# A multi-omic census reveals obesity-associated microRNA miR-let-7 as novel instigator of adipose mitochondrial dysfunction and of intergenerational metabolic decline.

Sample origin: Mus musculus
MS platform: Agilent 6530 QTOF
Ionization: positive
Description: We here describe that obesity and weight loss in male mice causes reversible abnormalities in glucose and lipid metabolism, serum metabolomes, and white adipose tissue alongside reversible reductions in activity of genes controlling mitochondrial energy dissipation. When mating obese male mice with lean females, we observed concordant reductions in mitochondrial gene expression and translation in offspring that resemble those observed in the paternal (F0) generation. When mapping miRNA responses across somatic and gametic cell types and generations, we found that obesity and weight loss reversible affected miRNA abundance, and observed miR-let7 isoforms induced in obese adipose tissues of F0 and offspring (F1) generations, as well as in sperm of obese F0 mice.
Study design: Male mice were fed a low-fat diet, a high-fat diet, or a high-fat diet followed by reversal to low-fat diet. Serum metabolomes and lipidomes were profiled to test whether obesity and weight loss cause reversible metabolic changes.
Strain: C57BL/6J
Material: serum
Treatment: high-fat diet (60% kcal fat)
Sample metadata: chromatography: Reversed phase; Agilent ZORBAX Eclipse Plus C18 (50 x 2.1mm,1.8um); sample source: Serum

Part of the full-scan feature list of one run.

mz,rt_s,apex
181.989,578,1.9e3
113.960,578,1.1e3
196.994,578,7.3e2
417.847,579,8.9e2
286.896,579,1.4e3
100.932,579,1.2e3
376.820,579,8.4e2
190.981,580,1.1e3
288.896,580,1.9e3
314.849,580,7.1e2
154.970,581,2.2e3
190.978,581,7.6e2
200.994,581,1.4e3
89.010,581,1.2e3
295.884,581,1.1e3
359.816,581,7.6e2
109.946,582,2.3e3
151.951,582,9.7e2
299.906,582,9.2e2
87.510,582,8.4e2
68.994,582,3.5e3
285.894,582,1.9e3
328.917,582,1.7e3
139.964,582,4.4e3
112.959,582,7.9e2
180.990,583,3.0e3
149.952,583,1.8e3
56.943,583,1.7e3
123.965,583,7.3e2
258.886,583,1.6e3
100.935,583,1.4e3
98.967,583,1.2e3
145.969,583,1.1e3
363.792,583,8.8e2
95.951,583,9.3e2
318.795,583,7.9e2
90.009,584,3.8e3
183.095,584,1.8e3
200.995,584,1.3e3
89.609,584,8.7e2
178.989,584,7.1e2
87.511,584,9.2e2
137.962,584,7.1e2
304.892,584,1.3e3
241.884,584,9.5e2
55.935,584,8.4e2
111.019,585,8.4e2
129.015,585,7.7e2
140.994,585,8.1e2
277.862,585,3.0e3
186.975,585,2.2e3
127.455,585,8.8e2
236.832,585,7.4e2
924.020,585,7.1e2
90.904,586,1.5e3
170.961,586,1.2e3
118.909,586,7.8e2
100.932,586,1.3e3
320.882,586,9.0e2
294.869,586,7.6e2
318.887,586,1.9e3
91.009,586,7.5e2
190.977,586,7.0e2
100.937,587,1.2e3
183.993,587,3.7e3
100.157,587,7.6e2
88.510,587,2.3e3
258.889,587,1.4e3
289.888,587,9.1e2
420.315,587,7.9e2
299.910,588,1.3e3
112.957,588,1.3e3
201.978,588,1.1e3
129.013,588,9.9e2
263.076,588,7.3e2
108.961,588,2.3e3
241.884,588,2.2e3
282.910,588,1.3e3
150.989,588,9.7e2
126.970,588,7.3e2
101.962,588,8.8e2
286.892,588,7.0e2
145.975,589,1.1e3
149.987,589,3.6e3
67.936,589,8.1e2
149.951,589,1.5e3
183.094,590,1.5e3
285.897,590,1.3e3
116.978,590,1.2e3
200.993,590,1.2e3
95.952,590,1.1e3
304.892,590,1.1e3
289.891,590,9.0e2
250.972,590,7.4e2
127.458,590,7.5e2
145.971,591,8.9e2
100.156,591,8.2e2
140.991,591,8.4e2
285.894,591,1.0e3
142.088,592,1.1e3
223.992,592,1.7e3
289.894,592,7.0e2
178.991,592,9.4e2
151.035,593,8.6e2
100.935,593,8.9e2
98.964,594,1.0e3
111.018,594,8.7e2
142.085,595,8.2e2
171.993,596,1.1e3
95.971,596,6.9e2
230.888,596,8.3e2
112.956,597,1.1e3
285.893,597,7.0e2
110.016,597,1.3e3
56.942,597,9.3e2
151.033,599,9.7e2
922.340,599,7.8e2
